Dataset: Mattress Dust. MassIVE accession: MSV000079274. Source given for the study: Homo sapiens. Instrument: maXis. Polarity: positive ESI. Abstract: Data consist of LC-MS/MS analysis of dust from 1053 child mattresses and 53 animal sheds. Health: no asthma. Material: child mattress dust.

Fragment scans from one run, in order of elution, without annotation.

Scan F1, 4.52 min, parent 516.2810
abundant (>25%): m/z 516.284
less abundant (5-25%): m/z 144.079; 513.789

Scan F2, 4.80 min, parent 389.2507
abundant (>25%): m/z 389.251
less abundant (5-25%): m/z 149.024; 387.201

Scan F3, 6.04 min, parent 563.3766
abundant (>25%): m/z 563.376
low abundance (<5%): m/z 561.324

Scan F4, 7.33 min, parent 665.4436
abundant (>25%): m/z 665.444
low abundance (<5%): m/z 663.423

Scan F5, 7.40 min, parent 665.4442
abundant (>25%): m/z 665.444

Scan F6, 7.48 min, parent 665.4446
abundant (>25%): m/z 665.442
low abundance (<5%): m/z 355.151; 601.388

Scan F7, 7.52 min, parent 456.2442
abundant (>25%): m/z 456.243
less abundant (5-25%): m/z 349.172; 363.186
low abundance (<5%): m/z 335.155; 350.172

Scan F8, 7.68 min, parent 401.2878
abundant (>25%): m/z 296.295; 297.297; 401.287
low abundance (<5%): m/z 95.085; 97.103; 109.101; 187.112; 239.233; 282.290; 298.300; 399.178

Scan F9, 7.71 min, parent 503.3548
abundant (>25%): m/z 503.355
less abundant (5-25%): m/z 105.033; 238.121
low abundance (<5%): m/z 133.084

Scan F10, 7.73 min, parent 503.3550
abundant (>25%): m/z 503.355
less abundant (5-25%): m/z 238.117

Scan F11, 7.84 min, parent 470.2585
abundant (>25%): m/z 470.259
less abundant (5-25%): m/z 349.167; 378.201; 385.291; 386.287; 387.301; 388.307

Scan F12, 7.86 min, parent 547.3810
abundant (>25%): m/z 547.378

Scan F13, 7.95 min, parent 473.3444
abundant (>25%): m/z 473.343
less abundant (5-25%): m/z 115.965; 143.002; 213.931; 269.139; 470.342; 471.350

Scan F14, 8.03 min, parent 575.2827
abundant (>25%): m/z 575.284
less abundant (5-25%): m/z 455.331; 495.330
low abundance (<5%): m/z 456.333

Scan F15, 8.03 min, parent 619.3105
abundant (>25%): m/z 619.307
less abundant (5-25%): m/z 499.356
low abundance (<5%): m/z 500.358

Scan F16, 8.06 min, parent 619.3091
abundant (>25%): m/z 619.311
less abundant (5-25%): m/z 499.365; 500.366
low abundance (<5%): m/z 539.352

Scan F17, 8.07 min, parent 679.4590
abundant (>25%): m/z 679.459
less abundant (5-25%): m/z 679.321

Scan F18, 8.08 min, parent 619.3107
abundant (>25%): m/z 619.311
less abundant (5-25%): m/z 499.357
low abundance (<5%): m/z 500.362; 501.367; 539.349

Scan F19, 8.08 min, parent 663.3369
abundant (>25%): m/z 663.337
low abundance (<5%): m/z 371.156; 543.381; 544.392; 561.397; 563.402; 661.388

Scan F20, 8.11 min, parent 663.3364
abundant (>25%): m/z 663.336
less abundant (5-25%): m/z 543.386
low abundance (<5%): m/z 544.386; 561.405; 563.395

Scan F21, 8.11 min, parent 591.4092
abundant (>25%): m/z 591.406
less abundant (5-25%): m/z 177.109
low abundance (<5%): m/z 133.086; 495.393

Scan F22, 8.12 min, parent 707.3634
abundant (>25%): m/z 707.362
low abundance (<5%): m/z 587.410; 606.424; 607.435; 705.488

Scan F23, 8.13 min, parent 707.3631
abundant (>25%): m/z 707.361
low abundance (<5%): m/z 587.404; 605.424; 606.428; 608.437

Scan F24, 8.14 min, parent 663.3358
abundant (>25%): m/z 663.337
low abundance (<5%): m/z 133.085; 337.209; 543.387; 544.381; 661.436

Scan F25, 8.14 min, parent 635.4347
abundant (>25%): m/z 635.435
less abundant (5-25%): m/z 133.085
low abundance (<5%): m/z 177.110; 539.414; 633.337; 633.414

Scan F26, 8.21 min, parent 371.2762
abundant (>25%): m/z 310.310; 371.277
less abundant (5-25%): m/z 311.315

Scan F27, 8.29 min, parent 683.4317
abundant (>25%): m/z 683.432
low abundance (<5%): m/z 605.429

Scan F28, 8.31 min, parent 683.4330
abundant (>25%): m/z 683.430
low abundance (<5%): m/z 597.323

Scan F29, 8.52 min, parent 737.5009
abundant (>25%): m/z 737.500
low abundance (<5%): m/z 737.369

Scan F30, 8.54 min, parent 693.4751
abundant (>25%): m/z 693.475
low abundance (<5%): m/z 133.085
